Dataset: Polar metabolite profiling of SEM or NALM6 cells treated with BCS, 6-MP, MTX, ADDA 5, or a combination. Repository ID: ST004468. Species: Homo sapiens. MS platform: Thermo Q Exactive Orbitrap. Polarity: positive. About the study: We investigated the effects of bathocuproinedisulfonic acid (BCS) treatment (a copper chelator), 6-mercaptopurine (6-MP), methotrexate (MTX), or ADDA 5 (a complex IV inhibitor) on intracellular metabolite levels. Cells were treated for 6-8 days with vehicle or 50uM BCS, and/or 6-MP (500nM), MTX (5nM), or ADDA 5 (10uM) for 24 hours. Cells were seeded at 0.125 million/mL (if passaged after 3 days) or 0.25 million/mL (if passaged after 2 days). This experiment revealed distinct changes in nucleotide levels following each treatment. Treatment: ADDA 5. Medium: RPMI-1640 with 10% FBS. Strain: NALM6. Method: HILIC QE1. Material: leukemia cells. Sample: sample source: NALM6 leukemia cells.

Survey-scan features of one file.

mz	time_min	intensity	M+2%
102.127	0.14	4.2e6	-
100.063	0.16	1.5e6	-
125.090	0.21	1.7e7	-
100.063	0.21	3.0e6	-
125.084	0.21	2.6e6	-
124.082	0.21	1.7e6	-
111.091	0.24	5.2e6	-
74.096	0.26	1.5e7	-
102.127	0.26	5.5e6	-
113.107	0.26	2.6e6	-
139.123	0.26	1.6e6	-
736.541	0.26	1.4e6	-
75.055	0.26	9.2e5	-
125.090	0.36	1.4e7	-
99.079	0.36	3.3e6	-
100.063	0.36	2.7e6	-
102.127	0.46	5.5e6	-
98.071	0.49	1.1e7	-
125.084	0.49	2.2e6	-
124.082	0.49	1.5e6	-
74.096	0.51	8.9e6	-
111.091	0.54	5.8e6	-
721.505	0.54	1.5e6	-
737.545	0.54	8.4e5	-
74.096	0.56	1.1e7	-
99.079	0.56	2.4e6	-
125.090	0.59	1.7e7	-
125.084	0.59	2.9e6	-
124.082	0.59	1.8e6	-
153.077	0.59	1.1e6	-
125.090	0.64	8.4e6	1
111.091	0.66	5.5e6	-
708.510	0.69	1.3e6	11
88.075	0.69	9.3e5	-
111.091	0.71	5.6e6	-
75.055	0.71	8.9e5	-
139.123	0.74	1.6e6	-
124.087	0.76	1.9e8	-
125.084	0.86	2.4e6	-
99.079	0.86	2.3e6	-
123.079	0.86	1.6e6	-
124.093	0.86	1.1e6	-
118.086	0.93	2.1e6	-
139.123	0.93	1.4e6	-
124.082	1.01	1.8e6	-
125.090	1.04	1.9e7	-
124.087	1.06	3.1e8	-
125.084	1.06	3.1e6	-
123.079	1.06	2.2e6	-
100.063	1.06	1.7e6	-
85.039	1.06	1.5e6	-
111.066	1.06	1.0e6	-
88.075	1.06	8.9e5	-
74.096	1.12	8.1e6	-
125.090	1.23	1.1e7	-
125.084	1.23	1.8e6	-
124.082	1.25	9.1e5	-
125.090	1.39	6.9e6	-
83.060	1.39	1.5e6	-
111.091	1.42	4.0e6	-
102.127	1.44	2.8e6	-
74.096	1.47	1.0e7	-
113.107	1.55	1.6e6	-
99.079	1.55	1.4e6	-
88.075	1.55	1.0e6	-
75.055	1.55	9.8e5	-
74.096	1.58	8.5e6	-
100.063	1.58	2.1e6	6
125.090	1.61	8.2e6	-
125.084	1.61	1.5e6	-
74.096	1.69	7.6e6	-
124.087	1.80	1.8e8	-
124.082	1.82	1.3e6	-
904.589	1.85	6.1e6	28
790.558	1.85	4.0e6	17
627.533	1.85	2.7e6	-
836.542	1.85	1.5e6	-
762.528	1.85	1.5e6	11
838.557	1.85	1.3e6	-
812.543	1.85	1.2e6	-
814.558	1.85	1.1e6	20
887.562	1.85	1.1e6	-
902.573	1.85	1.0e6	-
788.544	1.85	1.0e6	-
577.517	1.85	8.4e5	-
752.557	1.88	1.4e6	29
750.541	1.88	1.2e6	-
902.392	1.88	1.1e6	21
854.568	1.88	1.1e6	-
748.524	1.88	8.5e5	-
794.603	1.90	2.9e6	-
834.598	1.90	2.8e6	-
766.572	1.90	2.4e6	-
724.526	1.90	2.0e6	21
772.582	1.90	1.6e6	-
766.536	1.90	1.5e6	-
830.567	1.90	1.4e6	-
856.582	1.90	1.4e6	-
674.286	1.90	8.8e5	-
858.598	1.90	8.2e5	-
654.330	1.90	8.1e5	-
760.583	1.93	4.7e7	13
732.552	1.93	2.5e7	-
786.599	1.93	2.3e7	-
758.568	1.93	1.6e7	-
810.598	1.93	1.2e7	-
782.567	1.93	1.2e7	-
808.583	1.93	1.1e7	-
788.613	1.93	9.4e6	11
734.567	1.93	8.5e6	9
784.582	1.93	7.8e6	-
746.604	1.93	5.6e6	15
718.572	1.93	5.1e6	-
768.551	1.93	5.0e6	22
768.588	1.93	4.5e6	-
474.008	1.93	3.3e6	14
706.537	1.93	3.2e6	11
730.537	1.93	3.1e6	-
806.567	1.93	3.0e6	-
746.567	1.93	2.9e6	16
832.583	1.93	2.7e6	-
744.588	1.93	2.5e6	-
796.618	1.93	2.2e6	30
720.587	1.93	2.2e6	10
756.552	1.93	2.1e6	-
780.552	1.93	2.0e6	-
446.991	1.93	1.8e6	-
84.509	1.93	1.6e6	-
716.557	1.93	1.6e6	-
836.613	1.93	1.5e6	-
744.552	1.93	1.5e6	-
792.588	1.93	1.5e6	-
774.598	1.93	1.3e6	-
84.507	1.93	1.2e6	-
772.619	1.93	1.2e6	-
704.523	1.93	1.1e6	-
718.536	1.93	1.1e6	-
870.993	1.93	9.4e5	-
81.394	1.93	8.8e5	-
703.573	1.96	1.1e7	-
442.036	1.96	6.1e6	8
311.184	1.96	5.7e6	-
399.250	1.96	4.5e6	-
567.251	1.96	1.9e6	-
384.771	1.96	1.1e6	-
356.242	1.96	1.1e6	-
813.681	1.96	1.0e6	-
124.087	1.98	3.3e8	-
98.071	1.98	1.4e7	-
123.079	1.98	5.3e6	-
125.084	1.98	3.7e6	-
81.045	1.98	2.3e6	-
99.079	1.98	2.2e6	-
82.052	1.98	1.9e6	-
239.127	1.98	1.8e6	-
184.073	1.98	1.8e6	-
85.039	1.98	1.7e6	-
100.063	1.98	1.6e6	-
457.303	1.98	8.7e5	-
392.253	1.98	8.1e5	-
393.285	2.04	2.1e7	3
376.258	2.04	1.2e7	4
449.347	2.04	9.8e6	4
421.316	2.04	5.6e6	-
434.311	2.04	4.9e6	-
701.557	2.04	1.6e6	-
705.582	2.04	1.3e6	-
335.105	2.06	1.1e7	4
160.042	2.06	9.3e6	4
149.059	2.06	6.2e6	-
176.070	2.06	5.7e6	-
524.370	2.06	5.0e6	-
380.163	2.06	4.9e6	-
264.078	2.06	3.2e6	33
522.354	2.06	2.4e6	-
171.137	2.06	1.8e6	-
315.122	2.06	1.4e6	-
608.502	2.06	1.2e6	-
360.180	2.06	1.1e6	-
393.158	2.06	1.1e6	-
634.517	2.06	9.8e5	-
163.075	2.06	8.8e5	-
302.243	2.06	8.7e5	-
114.037	2.06	8.7e5	-
606.486	2.06	8.7e5	-
357.087	2.06	8.4e5	-
243.182	2.06	8.2e5	-
226.179	2.09	1.7e7	-
244.190	2.09	7.7e6	-
124.082	2.09	2.1e6	-
123.079	2.09	1.7e6	-
124.090	2.09	1.4e6	-
198.185	2.09	1.3e6	-
289.248	2.09	1.2e6	-
124.093	2.09	1.1e6	-
180.174	2.09	1.1e6	-
459.067	2.12	2.8e6	-
309.226	2.12	1.5e6	-
309.126	2.12	1.1e6	-
745.525	2.12	9.0e5	-
